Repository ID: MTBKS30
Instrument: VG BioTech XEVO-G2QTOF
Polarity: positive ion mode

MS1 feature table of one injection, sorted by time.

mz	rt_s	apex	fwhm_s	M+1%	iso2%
163.041	411	1.8e2	7	-	-
171.135	411	1.5e2	3	-	-
422.249	411	1.3e2	4	-	-
295.233	411	1.2e2	4	-	-
603.170	411	2.6e2	3	-	-
439.249	411	2.0e2	3	-	-
153.125	412	1.5e2	4	-	-
147.931	412	1.4e2	10	-	-
501.205	412	1.3e2	4	-	-
607.170	412	2.3e2	4	-	-
520.194	412	1.9e2	4	-	-
128.950	412	1.2e2	4	-	-
113.017	413	1.7e2	9	-	-
631.290	413	3.0e2	2	-	-
130.047	413	2.1e2	3	-	-
169.978	413	1.8e2	4	-	-
618.314	413	1.6e2	5	-	-
147.074	413	1.5e2	6	-	-
139.990	413	1.2e2	3	-	-
154.990	413	1.2e2	4	-	-
672.346	414	3.3e2	2	-	-
143.038	414	1.6e2	3	-	-
140.997	414	1.4e2	4	-	-
421.238	414	4.5e2	2	-	-
90.505	414	2.3e2	5	-	-
521.216	414	2.0e2	2	-	-
133.056	414	1.5e2	2	-	-
405.280	414	4.6e2	5	-	-
493.182	414	2.7e2	2	22	-
228.195	414	2.1e2	6	-	-
147.929	414	1.7e2	10	-	-
532.310	414	1.6e2	4	-	-
532.335	414	1.6e2	5	-	-
163.038	414	1.6e2	7	-	-
525.230	414	1.4e2	2	-	-
469.255	415	2.5e2	4	-	-
110.021	415	2.2e2	8	-	-
653.339	415	2.6e2	5	-	-
515.205	415	1.4e2	5	-	-
423.288	416	4.3e2	4	-	-
528.198	416	1.9e2	6	-	-
689.201	416	1.6e2	4	-	-
435.260	416	1.5e2	5	-	-
211.171	418	1.7e2	6	-	-
169.977	418	1.6e2	6	-	-
525.221	418	1.4e2	2	-	-
543.218	418	1.4e2	2	-	-
140.995	418	1.2e2	6	-	-
184.988	419	2.3e2	6	-	-
128.952	419	1.5e2	5	-	-
543.238	419	1.3e2	2	-	-
158.154	419	3.1e2	4	-	-
90.507	419	2.7e2	3	-	-
678.278	419	2.3e2	2	-	-
91.504	419	1.3e2	3	-	-
223.990	419	1.7e2	7	-	-
148.060	419	1.6e2	2	-	-
190.957	419	1.5e2	2	-	-
158.984	419	1.3e2	2	-	-
431.226	420	1.4e2	3	-	-
183.138	420	1.6e2	3	-	-
199.167	420	1.5e2	1	-	-
223.058	420	1.5e2	2	-	-
188.958	420	1.4e2	10	-	-
90.501	421	1.5e2	5	-	-
527.201	421	2.0e2	2	-	-
112.520	421	1.4e2	2	-	-
149.131	421	1.3e2	5	-	-
223.988	422	1.6e2	3	-	-
455.290	422	1.5e2	4	-	-
441.292	422	1.2e2	3	-	-
128.951	422	1.6e2	7	-	-
407.290	422	1.3e2	3	-	-
324.216	422	5.6e2	3	-	-
424.292	422	4.0e2	2	-	-
522.251	422	3.4e2	2	-	-
522.270	422	2.5e2	4	-	-
503.250	422	2.4e2	4	-	-
291.198	422	1.8e2	4	-	-
91.502	422	1.4e2	2	-	-
251.179	422	1.4e2	3	-	-
324.219	423	5.6e2	3	-	-
112.518	423	2.3e2	6	-	-
565.214	423	1.2e2	3	-	-
211.171	423	1.2e2	5	-	-
387.267	423	2.0e2	3	-	-
455.274	424	1.6e2	2	-	-
523.247	424	1.5e2	3	-	-
295.224	424	1.3e2	4	-	-
406.269	424	1.2e2	2	-	-
540.265	424	4.8e2	5	-	-
251.135	425	2.6e2	4	-	-
549.217	425	3.5e2	4	-	-
190.959	425	1.2e2	5	-	-
102.036	427	2.6e2	2	-	-
527.197	427	2.4e2	4	-	-
141.985	427	2.0e2	3	-	-
149.929	427	1.9e2	4	-	-
113.017	427	1.9e2	4	-	-
167.142	427	1.6e2	3	-	-
